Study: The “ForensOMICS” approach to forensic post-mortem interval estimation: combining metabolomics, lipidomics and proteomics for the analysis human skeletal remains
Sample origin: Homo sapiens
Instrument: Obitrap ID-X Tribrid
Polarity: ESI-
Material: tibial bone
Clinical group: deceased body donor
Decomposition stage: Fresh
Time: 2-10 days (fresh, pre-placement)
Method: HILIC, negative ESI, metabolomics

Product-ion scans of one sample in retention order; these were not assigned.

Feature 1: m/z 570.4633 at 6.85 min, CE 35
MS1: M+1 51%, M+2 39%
90.9861:632 480.2968:703 483.9054:737 504.5339:653 526.3375:999

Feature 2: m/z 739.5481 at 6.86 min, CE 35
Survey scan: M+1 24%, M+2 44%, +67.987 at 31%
83.0496:142 118.9614:24 145.0497:58 167.0383:33 168.0421:199 236.1044:68 255.2312:141 319.3255:37 408.4005:41 457.3160:48 683.7390:41 689.5574:999 693.5284:405

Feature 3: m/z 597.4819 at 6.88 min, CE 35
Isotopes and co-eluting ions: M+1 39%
90.8883:489 101.8542:553 209.0997:483 304.9906:706 406.4256:619 520.0317:633 552.4956:999

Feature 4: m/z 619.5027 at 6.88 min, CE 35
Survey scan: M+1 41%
84.0084:999 176.1974:229 190.0722:223 280.2634:399 427.0543:229 437.2364:207 509.0276:258 534.4879:629 573.3422:503

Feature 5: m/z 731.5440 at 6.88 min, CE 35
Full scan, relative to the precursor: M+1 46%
100.9335:78 113.0245:719 279.2332:113 281.2471:90 462.2877:323 463.2906:551 467.2988:70 469.3179:99 552.3394:240 553.3407:636 594.3844:148 595.3872:638 685.4385:999 731.5505:218

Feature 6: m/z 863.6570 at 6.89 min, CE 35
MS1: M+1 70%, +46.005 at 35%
95.9616:23 170.1781:40 197.8552:36 199.1334:58 225.1125:83 241.0098:102 281.2470:554 283.2626:171 355.0035:49 371.0132:47 817.6133:80 863.6573:999

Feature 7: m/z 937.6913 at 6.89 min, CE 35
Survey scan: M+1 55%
180.8146:708 191.2234:576 197.1027:559 213.0370:713 232.1156:611 260.0184:666 264.8410:680 290.3269:686 449.0405:673 476.6976:946 528.6461:709 542.4411:813 549.0507:762 891.6217:999

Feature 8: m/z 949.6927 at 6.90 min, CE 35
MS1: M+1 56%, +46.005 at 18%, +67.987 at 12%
96.9333:108 117.9144:116 125.0961:171 129.9591:143 136.9633:140 149.8509:168 225.1120:195 255.2319:343 281.2468:390 331.3391:184 546.2624:213 617.7145:194 673.1521:203 819.6298:999

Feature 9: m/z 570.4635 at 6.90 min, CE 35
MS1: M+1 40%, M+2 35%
75.9177:93 122.8743:95 143.8867:99 184.9477:93 248.8801:94 250.1289:110 293.2014:108 360.3959:107 391.2326:365 392.2343:999 480.2936:131 524.3316:429 532.6704:102 570.4634:153

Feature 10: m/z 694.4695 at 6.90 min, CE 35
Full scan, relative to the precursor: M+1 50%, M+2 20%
83.0496:160 99.9251:45 100.9329:999 112.8467:27 115.9200:533 158.9746:928 247.2894:24 414.3759:23 458.3176:29 607.1284:32 630.3188:30 630.5249:46 648.3323:30 662.5201:30

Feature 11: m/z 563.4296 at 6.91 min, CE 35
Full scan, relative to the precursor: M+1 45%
84.0413:105 92.0302:133 101.0602:139 105.0253:105 110.1369:109 139.0756:331 167.0709:263 183.1384:148 563.4293:999

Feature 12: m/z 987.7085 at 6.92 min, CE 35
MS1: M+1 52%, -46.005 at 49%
104.8555:342 106.1406:351 193.1745:520 231.0954:537 259.0887:485 349.2159:657 481.0583:598 493.8458:539 534.7407:590 811.8017:723 941.7837:748 987.7067:999

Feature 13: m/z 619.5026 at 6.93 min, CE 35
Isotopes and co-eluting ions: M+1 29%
84.0086:833 152.8133:999 252.3127:825 279.1562:752 474.7494:841 481.6658:872 534.4876:960

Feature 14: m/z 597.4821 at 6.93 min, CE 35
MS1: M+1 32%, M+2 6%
95.8786:391 99.1061:358 200.9544:351 310.2739:999 393.3045:387 435.7477:376

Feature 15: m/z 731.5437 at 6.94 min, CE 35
100.9339:70 100.9379:55 113.0244:179 115.9207:71 132.1287:53 158.9751:94 448.2842:63 462.2879:290 463.2902:507 552.3373:187 553.3405:601 594.3831:106 595.3881:586 685.4378:999

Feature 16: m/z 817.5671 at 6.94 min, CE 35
99.0079:257 112.9850:283 161.0964:152 197.1172:424 207.1015:178 225.1117:727 255.2315:667 281.2466:999 349.7604:156 357.7731:156 553.3727:296 555.3865:378 620.7197:164 740.9036:165

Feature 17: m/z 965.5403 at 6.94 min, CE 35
110.9672:256 112.9847:999 119.1448:267 183.1577:324 190.9707:340 198.7865:337 248.9580:438 255.2318:383 414.8195:393 780.5036:391 831.7283:384 846.5938:401 868.1755:423 909.2732:429

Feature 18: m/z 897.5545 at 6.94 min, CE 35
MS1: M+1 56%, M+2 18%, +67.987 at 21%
112.9849:999 114.8897:115 157.8766:116 245.0429:136 259.7804:139 368.8633:140 602.1251:151 677.6289:158 701.5572:622 710.3618:144 719.3681:242 754.0612:149

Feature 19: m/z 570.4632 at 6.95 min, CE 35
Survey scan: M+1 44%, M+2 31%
84.9903:166 86.1120:137 106.8512:134 122.8631:185 154.8352:166 231.8375:152 243.0233:173 291.0529:196 391.2317:440 392.2350:999 480.2953:147 524.3314:735 570.4623:205

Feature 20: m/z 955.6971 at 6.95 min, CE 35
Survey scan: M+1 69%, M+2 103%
104.0046:189 107.0482:227 310.8966:323 364.3602:368 413.2597:320 433.8568:378 697.2935:393 777.5377:430 797.9417:398 909.6430:999 947.1046:426

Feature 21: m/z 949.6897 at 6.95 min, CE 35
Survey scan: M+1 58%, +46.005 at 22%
129.0547:206 181.0808:162 187.7834:161 255.2316:532 272.8052:221 281.2468:440 369.2253:200 446.7438:188 499.3639:237 578.7977:204 763.6063:250 819.6320:260 829.9916:198 949.6801:999

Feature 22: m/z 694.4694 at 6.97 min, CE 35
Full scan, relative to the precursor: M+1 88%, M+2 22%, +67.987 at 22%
100.9328:859 115.9200:555 155.9610:111 158.9744:999 185.1684:114 193.9114:130 206.0979:118 408.3454:133 558.2695:203 648.5316:147

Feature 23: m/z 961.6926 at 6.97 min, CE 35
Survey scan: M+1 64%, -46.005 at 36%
102.0932:480 105.0026:501 138.9549:577 174.9549:999 281.2474:904 315.0460:759 335.7911:700 455.3053:834 655.8688:922 736.2831:923 944.5960:888

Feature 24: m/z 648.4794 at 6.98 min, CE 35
112.9849:999 215.0271:244 238.7863:235 276.7947:245 330.0205:274 603.5555:246 612.3909:296

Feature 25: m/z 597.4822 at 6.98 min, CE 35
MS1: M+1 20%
84.8748:427 310.2735:812 491.0068:457 546.3320:453 552.4935:999

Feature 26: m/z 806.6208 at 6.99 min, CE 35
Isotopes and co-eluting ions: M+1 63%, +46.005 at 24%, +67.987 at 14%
136.0963:558 169.0496:801 202.0257:500 255.2318:999 281.2468:730 284.9296:540 300.7722:611 369.9765:615 422.7640:605 462.7401:568 585.4146:543 631.3141:479 729.4553:580 763.4222:972

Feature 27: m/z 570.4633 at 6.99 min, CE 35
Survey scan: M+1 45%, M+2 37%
190.9879:108 216.1125:108 390.9674:133 391.2320:392 392.2346:999 437.7190:109 457.0328:116 480.2953:241 500.0316:114 524.3305:943 529.7641:144 534.7819:135

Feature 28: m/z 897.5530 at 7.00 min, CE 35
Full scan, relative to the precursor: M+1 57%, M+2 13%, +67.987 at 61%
112.9848:999 131.1329:141 134.1259:150 153.9438:126 259.9976:160 274.1947:145 301.3388:161 312.3727:169 382.1874:163 431.4233:174 591.2806:175 701.2921:186 701.5569:443 792.3941:178

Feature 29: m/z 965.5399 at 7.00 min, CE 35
98.9152:237 102.9451:232 112.9848:999 136.0508:320 192.8976:375 212.0609:339 241.0707:409 255.2313:724 257.9439:412 306.9829:419 589.3453:414 718.1592:462 892.7607:464 927.9632:487

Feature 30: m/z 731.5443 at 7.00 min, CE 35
100.9337:74 113.0247:80 375.2409:101 376.2420:74 431.4359:66 462.2873:307 463.2903:789 481.2984:75 552.3389:267 553.3407:880 594.3831:138 595.3882:693 685.4383:999 731.5502:76
